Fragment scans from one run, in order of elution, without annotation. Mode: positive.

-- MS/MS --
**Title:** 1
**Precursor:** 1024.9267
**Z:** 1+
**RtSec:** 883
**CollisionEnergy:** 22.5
88.112 / 1.00, 114.067 / 0.04, 407.737 / 0.04, 318.819 / 0.04

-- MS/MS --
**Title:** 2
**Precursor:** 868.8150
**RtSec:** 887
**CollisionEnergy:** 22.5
594.542 / 1.00, 568.528 / 0.73, 565.512 / 0.73, 593.540 / 0.69, 566.511 / 0.42, 581.537 / 0.41, 567.521 / 0.41, 569.533 / 0.29,
383.317 / 0.21, 506.155 / 0.21, 119.895 / 0.18, 96.089 / 0.18, 168.009 / 0.18

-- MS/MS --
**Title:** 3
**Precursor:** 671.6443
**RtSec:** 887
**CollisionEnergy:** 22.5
371.357 / 1.00, 370.353 / 0.84, 369.350 / 0.34, 372.362 / 0.32, 263.294 / 0.10, 148.121 / 0.09, 342.754 / 0.09, 378.057 / 0.09,
163.959 / 0.08, 71.934 / 0.08, 88.053 / 0.07

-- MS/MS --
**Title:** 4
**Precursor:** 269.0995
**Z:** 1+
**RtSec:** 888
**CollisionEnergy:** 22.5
269.099 / 1.00, 149.024 / 0.07, 87.990 / 0.02, 87.961 / 0.01

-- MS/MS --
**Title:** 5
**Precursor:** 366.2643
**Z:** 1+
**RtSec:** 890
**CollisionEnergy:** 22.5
88.112 / 1.00, 91.235 / 0.03

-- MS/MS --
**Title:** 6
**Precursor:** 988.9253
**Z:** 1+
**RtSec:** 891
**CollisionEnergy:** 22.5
102.128 / 1.00, 88.112 / 0.04

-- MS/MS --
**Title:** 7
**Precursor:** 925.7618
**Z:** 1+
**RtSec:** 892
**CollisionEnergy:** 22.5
925.753 / 1.00, 88.112 / 0.24, 790.471 / 0.16, 601.806 / 0.16, 514.672 / 0.16, 589.413 / 0.16, 281.258 / 0.16, 568.301 / 0.15

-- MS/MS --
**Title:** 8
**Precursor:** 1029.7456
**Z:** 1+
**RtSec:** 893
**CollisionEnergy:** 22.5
142.948 / 1.00, 909.790 / 0.58, 914.047 / 0.04, 702.702 / 0.04, 334.778 / 0.03

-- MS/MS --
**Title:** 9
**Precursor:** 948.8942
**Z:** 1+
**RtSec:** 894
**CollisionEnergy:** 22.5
88.112 / 1.00

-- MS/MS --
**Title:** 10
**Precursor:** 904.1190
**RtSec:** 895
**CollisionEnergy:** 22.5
605.550 / 1.00, 603.535 / 0.43, 577.519 / 0.17, 631.565 / 0.12, 265.252 / 0.08, 95.085 / 0.05, 97.101 / 0.04, 83.085 / 0.04,
81.070 / 0.04, 109.101 / 0.04, 67.060 / 0.02, 111.117 / 0.02, 267.268 / 0.02, 123.117 / 0.02, 135.117 / 0.02, 121.101 / 0.02,
71.086 / 0.02, 247.242 / 0.02

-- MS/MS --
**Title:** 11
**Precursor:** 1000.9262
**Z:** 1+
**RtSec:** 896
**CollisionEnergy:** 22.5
88.112 / 1.00, 114.066 / 0.12

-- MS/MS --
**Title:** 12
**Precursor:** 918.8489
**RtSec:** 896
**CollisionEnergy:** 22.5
619.564 / 1.00, 591.533 / 0.52, 631.565 / 0.42, 603.525 / 0.15, 605.551 / 0.10, 636.653 / 0.09, 88.112 / 0.08, 81.070 / 0.07,
229.907 / 0.06, 265.253 / 0.06, 109.102 / 0.06, 263.940 / 0.06, 83.086 / 0.05, 486.549 / 0.05, 205.196 / 0.05, 216.985 / 0.05,
305.824 / 0.05, 95.085 / 0.05

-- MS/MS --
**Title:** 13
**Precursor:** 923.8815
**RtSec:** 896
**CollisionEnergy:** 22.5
88.112 / 1.00, 89.116 / 0.08, 572.887 / 0.02, 157.957 / 0.02, 463.689 / 0.02, 730.899 / 0.02, 194.182 / 0.01

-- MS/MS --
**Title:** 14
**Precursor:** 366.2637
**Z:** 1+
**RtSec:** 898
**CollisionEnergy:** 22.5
88.112 / 1.00

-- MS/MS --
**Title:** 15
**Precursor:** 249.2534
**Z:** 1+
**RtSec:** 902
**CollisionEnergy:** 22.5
132.138 / 1.00, 118.123 / 0.34, 118.086 / 0.03, 249.253 / 0.01

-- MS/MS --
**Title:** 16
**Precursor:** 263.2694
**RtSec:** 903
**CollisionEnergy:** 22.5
132.138 / 1.00, 164.930 / 0.35, 142.948 / 0.06, 244.897 / 0.05, 146.154 / 0.01

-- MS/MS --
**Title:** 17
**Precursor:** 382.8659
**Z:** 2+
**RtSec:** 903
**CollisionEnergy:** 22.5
284.888 / 1.00, 164.930 / 0.53, 266.878 / 0.31, 91.235 / 0.17, 88.112 / 0.09, 142.948 / 0.08, 262.907 / 0.07, 275.261 / 0.06,
284.916 / 0.06, 102.128 / 0.05, 244.898 / 0.05, 373.385 / 0.05, 335.172 / 0.05, 761.031 / 0.05, 280.855 / 0.04, 176.952 / 0.04,
57.553 / 0.04, 109.515 / 0.04

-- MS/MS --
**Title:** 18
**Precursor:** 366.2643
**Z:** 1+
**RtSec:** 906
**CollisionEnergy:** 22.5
88.112 / 1.00, 91.234 / 0.03

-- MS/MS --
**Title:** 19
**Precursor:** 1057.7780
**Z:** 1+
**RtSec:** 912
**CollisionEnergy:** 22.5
142.948 / 1.00, 937.817 / 0.43, 679.206 / 0.06, 355.254 / 0.05, 259.803 / 0.05, 265.140 / 0.04, 179.978 / 0.04, 88.982 / 0.04

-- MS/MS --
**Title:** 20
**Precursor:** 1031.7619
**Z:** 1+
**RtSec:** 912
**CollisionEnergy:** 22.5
142.948 / 1.00, 911.805 / 0.43, 88.112 / 0.38, 116.143 / 0.05, 422.388 / 0.04

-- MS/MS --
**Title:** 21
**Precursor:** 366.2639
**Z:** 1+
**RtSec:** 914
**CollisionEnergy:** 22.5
88.112 / 1.00, 91.236 / 0.04

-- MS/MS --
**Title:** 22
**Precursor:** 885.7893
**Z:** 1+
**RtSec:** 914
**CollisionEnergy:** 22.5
885.789 / 1.00, 601.516 / 0.13, 624.907 / 0.04, 567.732 / 0.04, 400.699 / 0.04, 107.103 / 0.04, 266.969 / 0.03

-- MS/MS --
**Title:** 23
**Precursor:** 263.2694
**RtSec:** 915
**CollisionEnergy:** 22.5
132.138 / 1.00, 164.930 / 0.40, 142.948 / 0.07, 244.897 / 0.06, 146.154 / 0.02

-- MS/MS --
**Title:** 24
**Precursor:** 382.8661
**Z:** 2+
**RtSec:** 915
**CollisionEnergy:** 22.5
284.889 / 1.00, 164.930 / 0.54, 266.879 / 0.37, 262.907 / 0.24, 91.236 / 0.10, 102.128 / 0.06, 142.948 / 0.05, 301.290 / 0.04,
85.101 / 0.04, 445.160 / 0.03, 369.686 / 0.03, 147.203 / 0.03, 58.410 / 0.03, 127.412 / 0.03, 136.548 / 0.03, 60.133 / 0.02,
83.447 / 0.02, 54.665 / 0.02

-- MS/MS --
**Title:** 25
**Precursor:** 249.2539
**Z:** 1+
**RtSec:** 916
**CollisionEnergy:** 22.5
132.138 / 1.00, 118.123 / 0.30, 118.086 / 0.02, 86.096 / 0.01

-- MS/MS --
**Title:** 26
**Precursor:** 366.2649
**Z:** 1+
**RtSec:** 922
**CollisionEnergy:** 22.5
88.112 / 1.00

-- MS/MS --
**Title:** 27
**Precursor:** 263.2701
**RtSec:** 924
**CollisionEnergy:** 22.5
132.138 / 1.00, 164.930 / 0.56, 142.948 / 0.10, 244.896 / 0.08, 263.270 / 0.01, 146.154 / 0.01, 86.097 / 0.01

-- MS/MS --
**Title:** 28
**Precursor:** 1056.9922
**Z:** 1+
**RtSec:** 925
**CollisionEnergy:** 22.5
88.112 / 1.00, 515.831 / 0.03, 917.943 / 0.03, 496.057 / 0.03, 664.027 / 0.03, 417.734 / 0.03, 510.588 / 0.03, 219.231 / 0.02,
261.831 / 0.02

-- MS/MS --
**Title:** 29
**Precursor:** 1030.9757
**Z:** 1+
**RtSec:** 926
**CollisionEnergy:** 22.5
88.112 / 1.00, 133.857 / 0.02, 440.959 / 0.02, 319.275 / 0.02, 474.934 / 0.02, 442.281 / 0.02, 198.042 / 0.02

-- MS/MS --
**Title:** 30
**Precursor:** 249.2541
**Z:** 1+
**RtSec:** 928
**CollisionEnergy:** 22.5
132.138 / 1.00, 118.123 / 0.28, 118.086 / 0.01, 86.096 / 0.01

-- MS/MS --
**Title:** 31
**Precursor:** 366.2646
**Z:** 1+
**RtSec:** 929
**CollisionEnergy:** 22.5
88.112 / 1.00

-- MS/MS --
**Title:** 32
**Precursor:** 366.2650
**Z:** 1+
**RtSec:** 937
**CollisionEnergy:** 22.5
88.112 / 1.00, 91.235 / 0.05

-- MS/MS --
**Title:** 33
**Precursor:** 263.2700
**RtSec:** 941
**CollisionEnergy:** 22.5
132.138 / 1.00, 164.930 / 0.61, 142.948 / 0.12, 244.896 / 0.08, 146.154 / 0.02, 263.269 / 0.02, 86.096 / 0.01

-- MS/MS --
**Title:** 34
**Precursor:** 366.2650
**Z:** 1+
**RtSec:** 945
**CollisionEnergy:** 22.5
88.112 / 1.00, 91.235 / 0.01

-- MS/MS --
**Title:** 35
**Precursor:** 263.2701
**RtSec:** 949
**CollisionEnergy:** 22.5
132.138 / 1.00, 164.930 / 0.61, 142.948 / 0.10, 244.896 / 0.08, 86.096 / 0.02, 146.154 / 0.02, 263.269 / 0.01

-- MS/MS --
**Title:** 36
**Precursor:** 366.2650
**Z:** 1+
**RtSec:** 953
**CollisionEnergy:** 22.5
88.112 / 1.00

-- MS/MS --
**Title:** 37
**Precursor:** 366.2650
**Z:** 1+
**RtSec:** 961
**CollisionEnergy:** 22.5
88.112 / 1.00, 91.235 / 0.01

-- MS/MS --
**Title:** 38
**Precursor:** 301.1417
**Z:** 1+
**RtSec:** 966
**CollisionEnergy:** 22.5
301.141 / 1.00, 102.128 / 0.02, 79.074 / 0.02, 115.894 / 0.02, 88.112 / 0.02

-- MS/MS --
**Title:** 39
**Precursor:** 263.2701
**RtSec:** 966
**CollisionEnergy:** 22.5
132.138 / 1.00, 164.930 / 0.52, 142.948 / 0.10, 244.896 / 0.09, 146.154 / 0.02, 86.096 / 0.02

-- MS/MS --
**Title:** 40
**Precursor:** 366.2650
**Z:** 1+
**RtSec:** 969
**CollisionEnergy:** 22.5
88.112 / 1.00, 91.236 / 0.01

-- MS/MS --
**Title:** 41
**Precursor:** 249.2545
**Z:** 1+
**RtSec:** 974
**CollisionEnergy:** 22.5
132.138 / 1.00, 118.123 / 0.31, 86.097 / 0.01

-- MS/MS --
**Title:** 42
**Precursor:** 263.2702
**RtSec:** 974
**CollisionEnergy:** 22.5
132.138 / 1.00, 164.930 / 0.45, 142.948 / 0.07, 244.896 / 0.06, 146.154 / 0.02

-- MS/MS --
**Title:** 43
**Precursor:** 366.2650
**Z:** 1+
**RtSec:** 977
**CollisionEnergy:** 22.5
88.112 / 1.00

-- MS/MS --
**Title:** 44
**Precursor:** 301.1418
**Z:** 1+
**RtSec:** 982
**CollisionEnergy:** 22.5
301.142 / 1.00, 91.232 / 0.07, 91.238 / 0.03, 102.128 / 0.02, 183.375 / 0.02, 100.481 / 0.01, 64.894 / 0.01, 50.523 / 0.01,
57.395 / 0.01

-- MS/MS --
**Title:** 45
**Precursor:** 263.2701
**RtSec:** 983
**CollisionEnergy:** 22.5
132.138 / 1.00, 164.930 / 0.45, 142.948 / 0.07, 244.896 / 0.06, 146.154 / 0.03

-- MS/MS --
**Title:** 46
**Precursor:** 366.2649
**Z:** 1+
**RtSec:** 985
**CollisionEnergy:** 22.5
88.112 / 1.00, 91.236 / 0.01

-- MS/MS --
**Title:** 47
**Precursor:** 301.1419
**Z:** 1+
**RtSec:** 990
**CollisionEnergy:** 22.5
301.141 / 1.00, 88.112 / 0.04, 102.128 / 0.03, 86.976 / 0.02, 53.011 / 0.01

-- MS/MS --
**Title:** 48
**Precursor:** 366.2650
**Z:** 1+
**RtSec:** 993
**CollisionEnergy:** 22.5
88.112 / 1.00, 91.235 / 0.02

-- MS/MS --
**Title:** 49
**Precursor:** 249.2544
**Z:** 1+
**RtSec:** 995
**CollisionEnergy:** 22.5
132.138 / 1.00, 118.123 / 0.31, 249.254 / 0.01, 86.096 / 0.01

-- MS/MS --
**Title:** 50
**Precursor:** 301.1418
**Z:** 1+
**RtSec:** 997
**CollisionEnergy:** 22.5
301.141 / 1.00, 88.112 / 0.03, 102.127 / 0.02, 202.788 / 0.02, 91.076 / 0.02, 144.833 / 0.02, 98.015 / 0.01, 87.928 / 0.01,
129.941 / 0.01

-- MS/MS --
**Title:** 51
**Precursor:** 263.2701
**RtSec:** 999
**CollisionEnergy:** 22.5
132.138 / 1.00, 164.930 / 0.56, 142.948 / 0.09, 244.896 / 0.08, 86.096 / 0.02, 146.154 / 0.02

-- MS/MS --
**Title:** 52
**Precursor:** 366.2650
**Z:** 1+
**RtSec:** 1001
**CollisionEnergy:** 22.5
88.112 / 1.00

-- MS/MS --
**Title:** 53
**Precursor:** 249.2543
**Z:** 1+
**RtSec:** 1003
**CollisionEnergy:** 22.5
132.138 / 1.00, 118.123 / 0.31, 86.097 / 0.01

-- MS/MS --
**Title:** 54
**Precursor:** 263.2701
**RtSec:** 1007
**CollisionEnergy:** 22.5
132.138 / 1.00, 164.930 / 0.37, 142.948 / 0.06, 244.896 / 0.05, 146.154 / 0.02

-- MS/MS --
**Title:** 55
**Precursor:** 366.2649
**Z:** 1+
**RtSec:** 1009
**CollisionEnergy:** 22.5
88.112 / 1.00

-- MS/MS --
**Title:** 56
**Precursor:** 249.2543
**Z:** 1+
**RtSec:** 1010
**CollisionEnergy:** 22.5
132.138 / 1.00, 118.123 / 0.35, 86.097 / 0.02, 249.254 / 0.01

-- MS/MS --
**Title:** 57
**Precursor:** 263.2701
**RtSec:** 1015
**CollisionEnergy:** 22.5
132.138 / 1.00, 164.930 / 0.35, 142.948 / 0.05, 244.896 / 0.05, 146.154 / 0.02, 86.096 / 0.01, 263.270 / 0.01

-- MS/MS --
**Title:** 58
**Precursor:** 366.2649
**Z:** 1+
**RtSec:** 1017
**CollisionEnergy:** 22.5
88.112 / 1.00, 91.236 / 0.01

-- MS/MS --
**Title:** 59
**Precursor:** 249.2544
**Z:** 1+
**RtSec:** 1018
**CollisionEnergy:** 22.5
132.138 / 1.00, 118.123 / 0.31, 86.096 / 0.02, 249.254 / 0.01

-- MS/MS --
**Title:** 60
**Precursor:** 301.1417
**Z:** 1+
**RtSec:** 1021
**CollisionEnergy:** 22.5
301.141 / 1.00, 88.112 / 0.02, 102.127 / 0.02, 180.904 / 0.02, 98.034 / 0.02

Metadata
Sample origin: Homo sapiens
Acquired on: Thermo Q Exactive Orbitrap
Study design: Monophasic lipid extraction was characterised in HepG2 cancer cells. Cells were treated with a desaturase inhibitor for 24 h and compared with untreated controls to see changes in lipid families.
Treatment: desaturase inhibitor
Material: HepG2 cells
Time: 24 h
Strain: HepG2
Method: Reversed phase; Acquity CSH C18 (100 x 2.1mm, 1.7um)
Data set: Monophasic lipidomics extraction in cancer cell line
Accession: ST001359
